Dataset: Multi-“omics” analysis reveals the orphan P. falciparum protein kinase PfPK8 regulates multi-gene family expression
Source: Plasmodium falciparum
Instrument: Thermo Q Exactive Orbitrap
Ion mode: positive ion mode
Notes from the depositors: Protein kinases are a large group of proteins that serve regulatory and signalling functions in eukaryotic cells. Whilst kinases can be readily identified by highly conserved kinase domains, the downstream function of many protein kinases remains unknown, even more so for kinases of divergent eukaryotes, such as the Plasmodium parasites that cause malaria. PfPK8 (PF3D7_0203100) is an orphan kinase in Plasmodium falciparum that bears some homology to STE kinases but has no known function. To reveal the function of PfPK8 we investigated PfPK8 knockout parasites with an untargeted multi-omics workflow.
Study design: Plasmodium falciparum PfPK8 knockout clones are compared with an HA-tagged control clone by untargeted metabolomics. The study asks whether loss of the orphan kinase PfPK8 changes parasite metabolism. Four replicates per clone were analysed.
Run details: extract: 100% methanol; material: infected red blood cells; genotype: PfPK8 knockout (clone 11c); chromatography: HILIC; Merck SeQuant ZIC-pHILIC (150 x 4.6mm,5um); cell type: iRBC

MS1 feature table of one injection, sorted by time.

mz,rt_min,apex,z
754.262,10.71,2.7e5,-
327.207,10.71,2.7e5,-
788.613,10.73,5.4e5,-
678.348,10.73,3.8e5,-
356.255,10.73,3.7e5,-
86.096,10.74,6.5e5,-
409.211,10.74,2.4e5,-
515.225,10.74,2.4e5,-
759.267,10.74,1.9e5,-
622.286,10.76,5.7e5,1
556.265,10.76,5.0e5,1
124.087,10.76,3.2e5,-
340.204,10.76,2.9e5,-
194.118,10.76,2.7e5,-
507.186,10.76,1.9e5,-
228.269,10.76,1.8e5,-
517.158,10.76,1.7e5,-
456.220,10.76,1.4e5,-
419.315,10.76,1.4e5,-
271.319,10.78,2.5e5,-
192.138,10.78,2.1e5,-
100.112,10.78,2.0e5,-
212.116,10.78,1.9e5,-
441.343,10.78,1.8e5,-
679.352,10.78,1.6e5,-
732.552,10.78,1.4e5,-
169.086,10.79,3.2e5,-
163.075,10.79,1.9e5,-
521.167,10.79,1.9e5,-
132.118,10.79,1.4e5,-
545.142,10.79,1.3e5,-
299.044,10.79,1.1e5,-
760.585,10.81,6.2e5,-
746.569,10.81,4.2e5,-
276.119,10.81,3.6e5,-
816.703,10.81,3.0e5,1
789.617,10.81,2.4e5,1
272.197,10.81,1.5e5,-
472.175,10.81,1.3e5,-
403.271,10.81,1.2e5,-
813.684,10.82,4.9e5,1
132.089,10.82,3.6e5,-
744.553,10.82,1.4e5,-
791.559,10.82,1.1e5,-
211.593,10.84,3.1e5,-
283.070,10.84,2.2e5,-
417.198,10.84,1.7e5,-
529.168,10.84,1.7e5,-
786.599,10.84,1.6e5,-
235.173,10.84,1.6e5,-
444.160,10.84,1.1e5,-
171.113,10.86,8.7e5,-
422.178,10.86,8.6e5,1
400.183,10.86,3.7e5,1
332.182,10.86,2.4e5,-
114.055,10.86,2.3e5,-
343.190,10.86,2.2e5,-
194.084,10.86,2.0e5,-
158.154,10.86,1.9e5,-
787.668,10.86,1.6e5,-
213.160,10.86,1.5e5,-
157.086,10.86,1.3e5,-
282.192,10.86,1.2e5,-
418.172,10.86,1.2e5,-
226.144,10.86,1.2e5,-
103.955,10.86,1.1e5,-
336.201,10.86,1.1e5,-
154.084,10.87,6.1e5,-
166.050,10.87,5.3e5,-
815.699,10.87,5.2e5,-
263.197,10.87,4.2e5,-
386.193,10.87,4.2e5,-
307.044,10.87,3.5e5,-
192.598,10.87,3.4e5,-
718.538,10.87,3.3e5,-
762.598,10.87,3.1e5,-
221.092,10.87,3.0e5,-
463.217,10.87,3.0e5,1
366.187,10.87,2.9e5,-
171.102,10.87,2.7e5,-
644.268,10.87,1.6e5,-
283.127,10.87,1.5e5,-
133.099,10.87,1.5e5,-
123.080,10.87,1.5e5,-
428.151,10.87,1.5e5,-
244.264,10.87,1.4e5,-
246.134,10.87,1.4e5,-
362.156,10.87,1.4e5,-
358.234,10.87,1.4e5,-
405.807,10.87,1.4e5,-
326.181,10.87,1.2e5,-
187.095,10.87,1.2e5,-
300.706,10.87,1.2e5,-
320.207,10.87,1.1e5,-
132.092,10.89,6.8e5,-
291.070,10.89,2.5e5,-
747.573,10.89,2.1e5,-
176.066,10.89,1.4e5,-
340.216,10.91,4.3e5,-
761.587,10.91,3.2e5,-
